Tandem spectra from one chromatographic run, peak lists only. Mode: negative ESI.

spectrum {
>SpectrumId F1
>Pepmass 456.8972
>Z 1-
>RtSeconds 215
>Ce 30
Mass|I
65.7571|118
74.3855|103
92.9573|124
96.5550|126
100.7721|120
112.7307|110
135.6974|102
139.4977|103
145.4882|111
175.0714|103
210.3582|662
210.3709|999
302.5985|443
421.8165|115
439.5503|114
}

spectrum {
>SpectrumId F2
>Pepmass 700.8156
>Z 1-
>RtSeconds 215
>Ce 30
Mass|I
80.0145|289
89.9427|269
100.9326|565
115.9196|999
145.0630|294
158.9746|782
162.1382|330
173.1384|312
339.3331|340
405.0447|326
418.4471|364
427.9352|335
686.2435|387
}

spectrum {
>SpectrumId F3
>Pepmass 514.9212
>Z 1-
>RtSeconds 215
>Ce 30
Mass|I
50.9940|825
99.8956|999
143.0567|867
145.0973|823
149.0262|768
157.9727|846
352.9123|836
}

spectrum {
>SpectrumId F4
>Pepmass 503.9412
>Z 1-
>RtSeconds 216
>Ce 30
Mass|I
55.0389|419
58.9766|398
61.9790|403
61.9873|999
157.0367|389
264.0090|419
270.0854|420
279.1375|399
343.3922|502
346.7033|473
}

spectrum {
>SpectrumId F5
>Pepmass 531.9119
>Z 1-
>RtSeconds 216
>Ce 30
Mass|I
52.9523|324
61.9747|368
61.9872|999
106.0429|329
162.1565|407
244.9591|364
266.1380|374
303.8149|370
339.9602|432
381.2069|357
386.2234|428
515.1322|405
}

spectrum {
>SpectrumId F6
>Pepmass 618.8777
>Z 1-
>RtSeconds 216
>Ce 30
Mass|I
66.0568|117
100.9325|192
115.9197|518
116.1417|106
152.8989|108
158.9747|301
210.1018|148
210.1137|191
210.1281|999
210.1449|557
210.1573|190
210.1692|152
308.3156|138
}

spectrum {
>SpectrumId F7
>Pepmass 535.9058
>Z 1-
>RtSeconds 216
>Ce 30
Mass|I
61.9873|566
82.9177|77
84.9999|107
210.1804|196
210.1908|999
210.2025|440
210.2216|89
210.2458|79
210.2599|102
439.1076|98
445.2058|84
}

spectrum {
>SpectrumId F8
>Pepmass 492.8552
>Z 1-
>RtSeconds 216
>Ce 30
Mass|I
86.0305|196
198.9585|192
211.0467|999
211.0595|661
344.9213|208
393.6790|172
408.1878|164
}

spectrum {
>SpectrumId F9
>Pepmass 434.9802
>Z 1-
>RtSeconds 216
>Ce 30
Mass|I
56.0082|963
75.0413|947
226.8992|934
264.9957|999
}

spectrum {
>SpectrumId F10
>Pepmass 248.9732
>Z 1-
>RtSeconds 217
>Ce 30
Mass|I
210.1439|12
210.1565|20
248.9731|999
}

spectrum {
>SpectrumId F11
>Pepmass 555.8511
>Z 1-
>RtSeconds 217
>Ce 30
Mass|I
61.9872|999
162.1708|199
214.9138|174
261.2414|191
279.1527|180
398.0882|182
}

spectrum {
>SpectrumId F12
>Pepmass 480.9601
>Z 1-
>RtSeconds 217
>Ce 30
Mass|I
51.0398|866
64.9850|933
78.0195|798
80.1011|837
109.0518|872
120.8499|837
150.1080|903
169.1243|925
381.2635|999
401.6643|883
453.6747|913
}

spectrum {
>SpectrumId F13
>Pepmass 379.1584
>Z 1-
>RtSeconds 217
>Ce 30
Mass|I
64.9858|112
80.0839|126
99.9248|645
115.9196|250
116.9275|999
174.9554|301
222.2459|120
311.1679|166
379.1573|584
}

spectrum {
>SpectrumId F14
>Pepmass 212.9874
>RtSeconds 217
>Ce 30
Mass|I
68.9948|37
112.9844|288
118.9232|71
126.8935|37
128.0092|999
141.8937|50
166.9929|50
168.9886|384
169.1218|44
175.7996|39
176.9486|56
180.9066|63
}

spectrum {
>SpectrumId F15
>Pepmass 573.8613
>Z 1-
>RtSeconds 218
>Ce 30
Mass|I
61.9872|143
72.0492|62
210.1685|134
210.1808|999
264.9533|67
402.2615|60
}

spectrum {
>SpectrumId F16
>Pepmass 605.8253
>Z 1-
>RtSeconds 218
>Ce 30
Mass|I
51.9435|342
60.0794|295
61.9872|999
69.9924|299
144.9286|298
144.9961|289
187.9777|294
192.0747|290
464.3518|388
604.0137|326
}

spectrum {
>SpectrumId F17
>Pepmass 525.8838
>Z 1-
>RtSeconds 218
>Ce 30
Mass|I
52.0255|479
53.0293|461
61.9873|999
62.0677|488
69.0612|483
126.1497|659
135.1017|639
189.0127|562
197.1994|552
208.2461|571
381.2865|519
}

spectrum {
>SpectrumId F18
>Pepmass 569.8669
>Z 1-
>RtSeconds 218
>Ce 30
Mass|I
61.9873|999
95.0048|136
147.1033|137
258.0526|163
284.2681|248
334.1128|138
424.8237|179
515.3181|145
}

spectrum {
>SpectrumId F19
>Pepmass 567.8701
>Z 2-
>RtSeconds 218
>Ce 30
Mass|I
79.2566|36
91.1742|42
92.9625|42
94.2435|36
99.4766|41
101.4017|38
121.4009|42
129.6527|42
158.0035|38
173.4772|45
174.8552|35
193.9287|37
210.2939|43
213.4199|36
214.4703|186
214.4791|61
233.1787|43
283.2643|999
302.5991|58
328.2356|51
361.6766|46
439.6964|44
508.3389|101
537.2081|43
595.7781|39
646.0125|47
662.1059|44
}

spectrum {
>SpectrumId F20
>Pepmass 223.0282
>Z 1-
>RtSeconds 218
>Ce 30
Mass|I
96.0588|6
217.9535|7
223.0280|999
}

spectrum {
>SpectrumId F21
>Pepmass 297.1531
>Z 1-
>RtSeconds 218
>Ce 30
Mass|I
77.0685|22
100.9805|23
139.0247|24
149.0086|36
157.9450|22
281.0157|50
297.1530|999
}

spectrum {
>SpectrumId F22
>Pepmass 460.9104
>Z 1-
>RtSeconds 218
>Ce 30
Mass|I
50.9801|750
83.0398|911
149.0799|779
203.1515|814
232.0454|749
288.8889|816
348.2888|876
428.1114|999
}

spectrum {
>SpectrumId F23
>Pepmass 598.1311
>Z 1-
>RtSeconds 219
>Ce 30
Mass|I
61.9872|999
136.0582|493
153.1788|574
353.9037|602
445.6849|536
504.4173|615
554.5743|583
}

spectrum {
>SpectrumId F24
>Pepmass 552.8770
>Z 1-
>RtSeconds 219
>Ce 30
Mass|I
51.0344|154
59.0080|138
85.0808|160
123.8584|147
147.1213|144
154.1796|143
162.1765|129
182.0599|145
212.9951|999
232.2175|156
283.0255|155
298.0510|155
}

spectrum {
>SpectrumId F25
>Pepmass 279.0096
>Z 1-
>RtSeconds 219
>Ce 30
Mass|I
53.9403|64
73.0751|65
112.0534|79
128.0092|999
133.8198|65
196.9661|67
210.8637|141
210.8758|669
213.1371|65
226.9731|70
232.9247|155
}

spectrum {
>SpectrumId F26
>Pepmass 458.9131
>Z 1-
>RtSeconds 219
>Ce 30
Mass|I
114.0760|114
141.9367|136
163.8741|131
192.0722|123
210.2075|791
210.2203|999
218.2591|107
222.8925|113
267.2610|122
279.1872|128
334.7339|115
345.3860|126
395.4769|138
}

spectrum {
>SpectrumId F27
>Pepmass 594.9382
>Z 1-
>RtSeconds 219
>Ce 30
Mass|I
50.9958|823
62.9592|789
128.9816|823
136.1681|719
230.1913|732
267.2995|999
343.8821|787
}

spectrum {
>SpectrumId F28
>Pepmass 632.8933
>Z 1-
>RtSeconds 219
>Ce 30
Mass|I
60.0685|63
100.9325|62
115.9196|150
149.9001|52
158.9751|71
173.7841|70
210.1413|999
229.2008|58
229.2849|53
252.1677|55
295.8568|67
329.0592|64
362.8210|62
432.7963|66
}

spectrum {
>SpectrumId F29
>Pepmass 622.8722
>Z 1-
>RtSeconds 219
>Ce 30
Mass|I
64.0007|726
105.0181|721
300.2497|767
470.4341|982
583.5252|899
603.9780|999
}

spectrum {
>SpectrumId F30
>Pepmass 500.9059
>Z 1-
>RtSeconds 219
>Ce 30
Mass|I
64.3586|269
79.8658|229
92.3109|248
96.9648|219
105.2311|234
108.4934|212
109.0133|218
133.6748|240
174.4869|246
176.3201|221
188.4308|235
194.0330|253
278.6644|252
302.5923|999
}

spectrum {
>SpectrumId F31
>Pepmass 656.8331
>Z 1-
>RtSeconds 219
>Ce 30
Mass|I
100.9327|770
115.9197|715
158.9748|999
225.2783|643
243.2050|771
284.8697|699
340.1610|634
403.9872|699
440.3926|705
509.3380|703
}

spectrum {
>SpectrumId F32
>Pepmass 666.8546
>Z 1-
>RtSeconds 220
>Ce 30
Mass|I
100.9325|223
115.9197|370
119.9062|64
152.8684|70
158.9745|237
200.9773|68
210.1199|999
210.1326|130
264.1595|60
325.1039|61
562.7814|60
578.1609|66
605.0767|77
}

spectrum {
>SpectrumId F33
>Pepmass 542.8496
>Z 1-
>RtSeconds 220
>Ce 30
Mass|I
51.0471|733
61.9485|771
84.1058|668
126.8482|648
147.9489|760
220.2561|999
229.1080|811
341.3840|799
499.6896|881
}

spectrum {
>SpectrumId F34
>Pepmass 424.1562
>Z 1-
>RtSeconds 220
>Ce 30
Mass|I
50.0410|810
51.0747|809
72.8962|826
99.9249|889
100.9325|775
115.9199|999
120.1517|738
249.0666|778
411.7907|864
}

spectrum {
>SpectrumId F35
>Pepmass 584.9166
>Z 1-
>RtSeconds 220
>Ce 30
Mass|I
53.0320|58
61.0528|57
99.8740|64
100.9325|135
115.9198|201
183.9739|61
210.2514|999
424.3410|72
541.5353|65
}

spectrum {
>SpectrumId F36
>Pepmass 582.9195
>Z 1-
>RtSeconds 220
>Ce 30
Mass|I
90.0409|610
90.9955|626
115.9197|999
149.9034|653
188.2006|582
202.9492|597
208.2323|594
210.1982|599
214.0709|696
267.1345|733
333.0234|625
391.0763|630
}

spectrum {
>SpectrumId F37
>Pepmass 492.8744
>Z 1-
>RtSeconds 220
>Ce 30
Mass|I
50.0499|766
75.9787|773
156.1951|815
269.2570|999
285.9056|853
360.7693|971
389.9370|868
}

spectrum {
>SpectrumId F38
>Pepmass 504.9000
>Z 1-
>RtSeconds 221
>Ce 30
Mass|I
53.1303|68
53.3260|75
57.0031|59
65.6360|66
95.2996|76
116.1790|68
140.3726|72
143.6887|78
159.7529|70
194.5039|94
206.5180|69
210.5656|999
265.2616|66
273.4940|68
273.9238|73
302.6029|223
}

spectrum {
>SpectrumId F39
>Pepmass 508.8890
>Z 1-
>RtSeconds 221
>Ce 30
Mass|I
55.9632|521
58.9993|569
65.9072|449
72.9974|435
86.9183|492
148.0483|497
192.0219|508
283.2638|999
388.3161|541
471.7804|539
}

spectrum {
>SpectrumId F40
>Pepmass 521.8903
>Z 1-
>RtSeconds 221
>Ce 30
Mass|I
61.9873|999
86.9654|141
108.0342|160
235.8120|135
249.2088|158
265.0918|150
284.6917|132
330.3525|141
367.9928|159
}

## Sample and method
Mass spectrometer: Thermo Q Exactive HF-X Orbitrap
Run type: pooled QC
Method: reversed phase C30, polarity switching
Run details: sample source: Plasma VLDL Fraction; sec fraction: QC Pool; chromatography: Reversed phase; Thermo Accucore C30 (150 x 2.1 mm, 2.6 µm); material: Blood (plasma)
Title: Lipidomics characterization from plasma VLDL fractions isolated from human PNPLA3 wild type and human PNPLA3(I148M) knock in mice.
